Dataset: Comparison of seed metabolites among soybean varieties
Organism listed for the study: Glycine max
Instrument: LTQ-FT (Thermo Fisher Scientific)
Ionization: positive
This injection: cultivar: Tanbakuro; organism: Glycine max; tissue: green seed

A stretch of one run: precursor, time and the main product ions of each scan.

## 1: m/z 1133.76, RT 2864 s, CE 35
1101.48: 100% | 1102.45: 50%

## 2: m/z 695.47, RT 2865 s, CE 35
317.39: 3% | 595.45: 7% | 596.94: 15% | 597.56: 100% | 598.67: 30% | 677.50: 4%

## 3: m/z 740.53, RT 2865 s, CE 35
597.53: 7% | 598.88: 9% | 599.51: 100% | 600.53: 37% | 627.46: 4% | 628.65: 2% | 629.52: 3%

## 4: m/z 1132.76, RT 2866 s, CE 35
1043.63: 2% | 1083.71: 2% | 1101.43: 100% | 1102.48: 4%

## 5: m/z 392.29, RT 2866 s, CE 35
149.02: 100% | 150.15: 8% | 166.99: 21% | 260.61: 12% | 278.99: 29% | 279.96: 4%

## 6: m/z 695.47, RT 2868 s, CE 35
317.30: 3% | 595.58: 6% | 596.73: 10% | 597.51: 100% | 598.59: 27% | 677.35: 4%

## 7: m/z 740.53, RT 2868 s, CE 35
597.57: 6% | 599.46: 100% | 600.47: 35% | 627.41: 3% | 628.28: 2% | 629.51: 2%

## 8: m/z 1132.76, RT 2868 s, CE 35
665.39: 3% | 1043.49: 6% | 1101.46: 100% | 1102.56: 3%

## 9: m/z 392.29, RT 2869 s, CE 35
149.07: 100% | 150.10: 7% | 167.01: 22% | 168.07: 2% | 260.64: 10% | 278.95: 26% | 280.01: 4%

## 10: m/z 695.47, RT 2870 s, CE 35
317.32: 3% | 523.47: 2% | 595.42: 5% | 596.89: 19% | 597.53: 100% | 598.62: 31% | 677.39: 4%

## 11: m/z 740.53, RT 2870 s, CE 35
597.49: 4% | 599.48: 100% | 600.53: 33% | 627.53: 4%

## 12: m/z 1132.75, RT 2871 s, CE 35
665.25: 3% | 1043.45: 2% | 1101.43: 100% | 1102.53: 4%

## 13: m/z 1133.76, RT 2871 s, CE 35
1043.70: 3% | 1101.51: 100% | 1102.52: 51%

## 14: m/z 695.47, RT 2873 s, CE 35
317.29: 2% | 579.57: 2% | 595.55: 7% | 597.50: 100% | 598.51: 24% | 677.48: 3%

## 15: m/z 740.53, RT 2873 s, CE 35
597.45: 6% | 598.88: 10% | 599.54: 100% | 600.53: 34% | 627.45: 5% | 629.51: 2%

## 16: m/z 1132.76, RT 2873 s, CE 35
665.33: 3% | 1043.49: 3% | 1101.46: 100% | 1102.55: 3%

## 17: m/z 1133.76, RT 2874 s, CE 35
1043.61: 3% | 1044.68: 2% | 1101.45: 100% | 1102.52: 49%

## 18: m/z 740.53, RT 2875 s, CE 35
597.53: 5% | 599.51: 100% | 600.52: 35% | 627.42: 5% | 628.57: 2%

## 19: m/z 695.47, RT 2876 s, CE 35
317.26: 3% | 523.46: 2% | 595.46: 4% | 597.49: 100% | 598.53: 24% | 677.39: 4%

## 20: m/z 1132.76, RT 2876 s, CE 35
665.33: 3% | 1043.40: 7% | 1083.66: 2% | 1101.46: 100% | 1102.58: 3%

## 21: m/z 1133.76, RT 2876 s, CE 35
665.23: 2% | 1043.50: 2% | 1101.52: 100% | 1102.57: 44%

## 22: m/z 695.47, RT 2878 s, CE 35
317.43: 3% | 595.53: 4% | 597.45: 100% | 598.61: 25% | 677.45: 4%

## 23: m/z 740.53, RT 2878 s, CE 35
597.46: 6% | 599.45: 100% | 600.52: 38% | 627.39: 2%

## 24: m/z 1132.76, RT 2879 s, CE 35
665.50: 4% | 1043.38: 5% | 1100.85: 6% | 1101.47: 100% | 1102.49: 4%

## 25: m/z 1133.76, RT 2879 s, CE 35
1043.42: 3% | 1101.48: 100% | 1102.62: 46%

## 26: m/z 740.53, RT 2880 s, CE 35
597.46: 6% | 599.43: 100% | 600.50: 34% | 627.38: 4%

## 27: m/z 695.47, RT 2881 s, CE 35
317.40: 3% | 595.56: 5% | 597.48: 100% | 598.52: 26% | 677.51: 4%

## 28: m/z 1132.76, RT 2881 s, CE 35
665.46: 4% | 1043.49: 4% | 1083.73: 2% | 1101.47: 100% | 1102.45: 4%

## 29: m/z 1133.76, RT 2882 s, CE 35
665.40: 2% | 1043.43: 3% | 1101.46: 100% | 1102.50: 51%

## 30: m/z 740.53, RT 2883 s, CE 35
597.55: 5% | 599.52: 100% | 600.49: 33% | 627.44: 3%

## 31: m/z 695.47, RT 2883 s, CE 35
317.43: 2% | 595.53: 5% | 597.46: 100% | 598.57: 25% | 677.38: 2%

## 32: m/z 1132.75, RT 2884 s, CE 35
665.21: 2% | 1043.43: 4% | 1101.43: 100% | 1102.46: 3%

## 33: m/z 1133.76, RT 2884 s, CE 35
1043.44: 3% | 1101.49: 100% | 1102.48: 52%

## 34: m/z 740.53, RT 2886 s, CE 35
597.49: 5% | 599.50: 100% | 600.58: 31% | 627.52: 4%

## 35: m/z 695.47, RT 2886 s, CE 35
317.32: 3% | 523.55: 2% | 595.64: 4% | 596.83: 9% | 597.51: 100% | 598.51: 26% | 677.35: 3%

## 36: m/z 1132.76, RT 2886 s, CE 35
665.47: 3% | 1043.48: 3% | 1083.71: 3% | 1101.46: 100% | 1102.52: 4%

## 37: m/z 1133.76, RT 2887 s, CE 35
1043.47: 2% | 1101.48: 100% | 1102.52: 50%

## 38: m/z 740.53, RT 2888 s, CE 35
597.54: 5% | 599.52: 100% | 600.51: 30% | 627.48: 3%

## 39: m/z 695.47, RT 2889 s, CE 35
317.37: 3% | 595.50: 5% | 596.92: 14% | 597.56: 100% | 598.55: 29% | 677.46: 4%

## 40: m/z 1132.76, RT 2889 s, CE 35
665.29: 3% | 1043.53: 3% | 1101.45: 100% | 1102.43: 3%

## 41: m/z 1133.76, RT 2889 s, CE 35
1101.44: 100% | 1102.46: 47%

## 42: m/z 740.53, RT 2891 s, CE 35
597.49: 8% | 599.44: 100% | 600.60: 34% | 627.50: 2%

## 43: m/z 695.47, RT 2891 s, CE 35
317.34: 2% | 595.59: 5% | 596.78: 11% | 597.51: 100% | 598.59: 29% | 677.59: 4%

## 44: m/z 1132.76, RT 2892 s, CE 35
665.41: 3% | 1043.41: 4% | 1101.45: 100% | 1102.63: 3%

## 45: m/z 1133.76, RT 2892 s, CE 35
1044.59: 2% | 1101.50: 100% | 1102.54: 52%

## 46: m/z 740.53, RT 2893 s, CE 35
597.48: 6% | 599.50: 100% | 600.47: 33% | 627.50: 3%

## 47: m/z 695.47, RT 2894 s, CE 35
317.36: 5% | 523.55: 3% | 579.56: 2% | 595.52: 6% | 596.91: 16% | 597.54: 100% | 598.63: 26% | 659.58: 2% | 677.35: 4%

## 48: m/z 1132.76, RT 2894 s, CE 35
665.48: 2% | 1043.46: 3% | 1101.44: 100% | 1102.52: 3%

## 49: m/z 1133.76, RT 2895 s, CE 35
665.33: 2% | 1043.57: 3% | 1101.50: 100% | 1102.46: 51%

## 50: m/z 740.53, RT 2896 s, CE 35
597.51: 6% | 599.45: 100% | 600.52: 32% | 627.48: 3%

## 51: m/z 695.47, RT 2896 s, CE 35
317.25: 3% | 595.54: 6% | 597.46: 100% | 598.53: 25% | 677.39: 4%

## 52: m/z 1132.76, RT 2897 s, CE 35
665.33: 3% | 1043.46: 5% | 1101.43: 100% | 1102.58: 2%

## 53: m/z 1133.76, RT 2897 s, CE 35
665.40: 3% | 1043.39: 2% | 1101.50: 100% | 1102.48: 57%

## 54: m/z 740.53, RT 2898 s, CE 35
597.55: 6% | 598.89: 7% | 599.52: 100% | 600.47: 33% | 627.45: 2%

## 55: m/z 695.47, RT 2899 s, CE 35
317.35: 3% | 595.50: 5% | 597.42: 100% | 598.55: 25% | 677.47: 3%

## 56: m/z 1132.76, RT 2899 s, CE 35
665.36: 3% | 1043.43: 5% | 1101.44: 100% | 1102.59: 2%

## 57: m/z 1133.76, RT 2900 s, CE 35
1043.45: 3% | 1044.61: 2% | 1101.48: 100% | 1102.47: 47%

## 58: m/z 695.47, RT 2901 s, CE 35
317.40: 4% | 595.63: 4% | 597.52: 100% | 598.52: 25% | 677.43: 3%

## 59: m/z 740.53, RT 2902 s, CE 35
597.44: 5% | 598.89: 9% | 599.51: 100% | 600.57: 31% | 627.45: 2%

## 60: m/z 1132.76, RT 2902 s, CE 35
665.37: 3% | 1043.59: 4% | 1101.46: 100% | 1102.56: 3%
